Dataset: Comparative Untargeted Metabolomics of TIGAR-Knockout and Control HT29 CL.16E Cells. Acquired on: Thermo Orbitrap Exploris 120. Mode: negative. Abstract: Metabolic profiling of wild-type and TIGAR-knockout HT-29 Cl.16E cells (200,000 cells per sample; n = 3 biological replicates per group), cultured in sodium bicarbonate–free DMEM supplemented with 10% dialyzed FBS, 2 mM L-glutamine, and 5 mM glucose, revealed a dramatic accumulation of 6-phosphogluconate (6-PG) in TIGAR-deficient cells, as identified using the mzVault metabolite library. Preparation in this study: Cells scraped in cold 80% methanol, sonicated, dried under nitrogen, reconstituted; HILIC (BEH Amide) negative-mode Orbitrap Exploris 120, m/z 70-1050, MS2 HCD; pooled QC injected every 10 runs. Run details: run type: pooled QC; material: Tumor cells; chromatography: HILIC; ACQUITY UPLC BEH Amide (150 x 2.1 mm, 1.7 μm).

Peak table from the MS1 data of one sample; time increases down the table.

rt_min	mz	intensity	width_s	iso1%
6.19	87.045	1.2e5	12	-
6.19	89.024	5.9e5	2	-
6.20	96.960	5.9e5	2	-
6.20	77.970	4.4e5	7	-
6.20	98.025	1.7e5	2	-
6.20	94.977	1.5e5	7	-
6.21	96.985	1.8e5	5	-
6.21	89.043	5.1e5	2	-
6.21	111.020	4.0e5	4	7
6.21	94.983	3.4e5	2	-
6.21	91.030	1.8e5	6	-
6.23	91.022	3.0e5	4	-
6.23	143.916	1.8e5	6	-
6.23	90.971	1.7e5	12	-
6.23	74.025	5.0e5	3	-
6.23	111.020	4.0e5	3	7
6.23	74.994	2.9e5	4	-
6.24	89.024	5.8e5	2	-
6.24	89.043	5.6e5	2	-
6.24	94.977	1.5e5	3	-
6.24	73.029	1.2e5	2	-
6.24	79.018	8.0e4	29	-
6.25	95.980	9.6e5	8	-
6.25	134.047	8.2e5	4	6
6.25	99.926	1.0e5	17	-
6.25	78.967	2.8e5	3	-
6.26	120.017	3.6e5	4	-
6.26	80.002	1.6e5	2	-
6.26	94.977	1.5e5	3	-
6.26	78.967	2.8e5	3	-
6.26	85.029	1.7e5	5	-
6.27	93.009	3.0e5	22	-
6.27	91.030	2.1e5	21	-
6.27	89.024	6.0e5	3	-
6.27	114.056	4.7e5	3	-
6.27	98.025	1.6e5	2	-
6.28	134.047	8.5e5	3	-
6.28	89.043	5.3e5	2	-
6.28	120.017	3.8e5	2	-
6.28	74.993	2.0e5	17	-
6.28	96.985	1.7e5	2	-
6.29	133.014	9.5e5	3	-
6.29	77.970	4.9e5	5	-
6.29	115.004	3.0e5	3	-
6.29	73.029	1.2e5	3	-
6.29	87.045	1.2e5	6	-
6.31	85.029	1.8e5	2	-
6.31	134.047	7.9e5	5	-
6.31	88.988	1.1e5	7	-
6.32	89.024	6.1e5	3	-
6.32	74.991	1.8e5	7	-
6.32	72.993	1.3e5	3	-
6.32	109.016	1.3e5	3	-
6.32	74.025	4.7e5	3	-
6.32	102.056	4.1e5	10	-
6.33	73.029	1.3e5	4	-
6.34	88.040	6.8e5	4	-
6.34	89.043	5.5e5	3	-
6.35	98.025	1.6e5	5	7
6.36	137.941	7.8e5	6	-
6.36	77.970	4.9e5	2	-
6.37	74.025	4.8e5	2	-
6.37	91.022	2.8e5	8	-
6.37	135.043	2.6e5	3	-
6.37	87.009	1.7e5	8	-
6.37	116.929	8.1e5	8	-
6.37	89.043	5.3e5	3	-
6.38	74.025	4.6e5	4	-
6.38	114.056	4.5e5	3	-
6.38	115.004	3.2e5	5	-
6.38	85.029	1.8e5	5	-
6.38	109.016	1.2e5	4	-
6.38	88.040	6.6e5	3	-
6.39	110.025	1.1e5	40	-
6.40	134.047	6.5e5	2	-
6.40	116.929	9.3e5	2	-
6.40	93.021	8.4e5	6	-
6.40	72.993	1.4e5	5	-
6.40	153.991	1.0e5	17	-
6.41	88.988	1.5e5	3	-
6.41	133.014	1.0e6	2	-
6.41	74.025	4.6e5	1	-
6.41	115.004	3.3e5	3	-
6.42	114.056	4.4e5	5	-
6.42	74.991	1.8e5	4	-
6.43	75.009	1.9e5	4	-
6.43	85.029	1.9e5	2	7
6.43	109.942	1.8e5	36	-
6.43	139.938	1.4e5	35	-
6.43	98.025	1.7e5	1	-
6.44	115.004	3.0e5	3	-
6.44	88.988	1.7e5	2	-
6.44	73.029	1.1e5	1	-
6.44	88.040	6.6e5	3	2
6.44	136.943	9.8e4	38	-
6.45	89.024	6.1e5	3	6
6.45	74.025	4.8e5	2	-
6.45	98.025	1.6e5	2	-
6.45	119.023	8.9e4	5	-
6.46	96.985	1.9e5	3	-
6.46	72.993	1.3e5	2	-
6.46	94.982	3.3e5	2	-
6.46	75.009	1.7e5	2	-
6.47	137.941	9.7e5	7	-
6.47	101.024	2.2e5	18	-
6.47	94.977	1.8e5	3	-
6.47	74.991	1.7e5	2	-
6.47	84.991	9.4e4	7	-
6.47	88.040	6.4e5	4	-
6.47	119.020	1.0e5	2	-
6.48	89.043	5.5e5	3	-
6.48	94.977	1.8e5	7	-
6.48	73.030	1.3e5	4	-
6.49	93.021	8.1e5	4	-
6.49	89.024	5.9e5	4	-
6.49	77.970	5.2e5	4	-
6.49	115.004	3.1e5	3	-
6.49	91.022	2.8e5	2	-
6.49	95.976	1.0e5	48	-
6.50	114.056	4.1e5	3	-
6.50	93.001	1.4e5	87	-
6.50	87.045	1.2e5	12	-
6.50	75.009	1.8e5	2	-
6.51	80.002	1.8e5	9	-
6.51	116.983	8.9e4	22	-
6.51	96.985	2.2e5	4	-
6.51	98.025	1.6e5	3	-
6.51	74.994	1.5e5	2	-
6.51	72.993	1.3e5	4	-
6.52	115.004	3.1e5	1	-
6.52	88.988	1.8e5	6	-
6.52	87.009	1.7e5	43	-
6.53	71.014	1.2e5	9	-
6.53	134.047	5.3e5	2	-
6.53	109.016	1.2e5	5	-
6.54	89.043	5.3e5	2	-
6.54	77.970	5.2e5	2	-
6.54	98.025	1.6e5	1	-
6.54	88.040	5.9e5	2	-
6.54	89.024	5.9e5	2	-
6.54	120.017	4.3e5	17	-
6.54	91.022	3.0e5	5	-
6.55	75.009	1.8e5	2	-
6.56	96.985	2.2e5	2	-
6.56	94.977	2.0e5	8	-
6.56	111.009	3.4e5	16	-
6.57	89.024	5.8e5	1	-
6.57	89.043	5.5e5	1	-
6.57	74.025	4.4e5	4	-
6.57	115.004	3.4e5	5	-
6.57	114.056	3.8e5	2	-
6.57	85.029	2.0e5	6	-
6.57	80.002	1.7e5	4	-
6.57	75.009	1.6e5	2	-
6.57	109.016	1.3e5	8	-
6.57	112.955	1.0e5	50	-
6.58	130.051	1.6e5	8	-
6.58	72.993	1.4e5	3	-
6.59	94.977	1.9e5	6	-
6.59	89.024	6.2e5	4	-
6.59	134.047	4.9e5	3	-
6.59	84.991	9.3e4	7	-
6.60	75.009	1.8e5	3	-
6.60	115.004	3.5e5	4	-
6.60	87.045	1.2e5	6	-
6.61	96.985	2.0e5	1	-
6.61	72.993	1.4e5	1	-
6.61	94.986	9.5e4	2	-
6.61	73.029	1.2e5	6	-
6.62	89.043	5.5e5	3	-
6.62	88.988	2.1e5	4	-
6.62	96.985	2.0e5	2	-
6.63	98.025	1.7e5	3	-
6.63	96.960	4.7e5	2	-
6.63	114.056	3.8e5	2	-
6.63	74.025	3.7e5	2	-
6.63	72.993	1.5e5	7	-
6.64	94.983	3.8e5	3	-
6.64	93.009	2.1e5	6	-
6.64	87.045	1.2e5	5	-
6.64	75.009	1.7e5	3	-
6.65	89.043	5.6e5	3	-
6.65	89.024	6.2e5	5	-
6.65	77.970	5.6e5	2	-
6.65	114.056	4.0e5	7	-
6.65	98.025	1.7e5	6	-
6.66	137.941	8.4e5	5	-
6.66	116.983	8.1e4	17	-
6.66	88.040	5.7e5	5	-
6.67	88.988	2.2e5	1	-
6.67	91.030	2.4e5	12	-
6.70	91.022	3.0e5	3	-
6.70	130.051	1.4e5	2	-
6.70	73.029	1.3e5	4	-
6.71	134.047	4.9e5	5	-
6.71	109.016	1.2e5	2	-
6.71	88.988	2.3e5	4	-
6.72	135.042	2.8e5	22	-
6.72	74.992	2.2e5	5	-
6.72	85.029	1.7e5	2	-
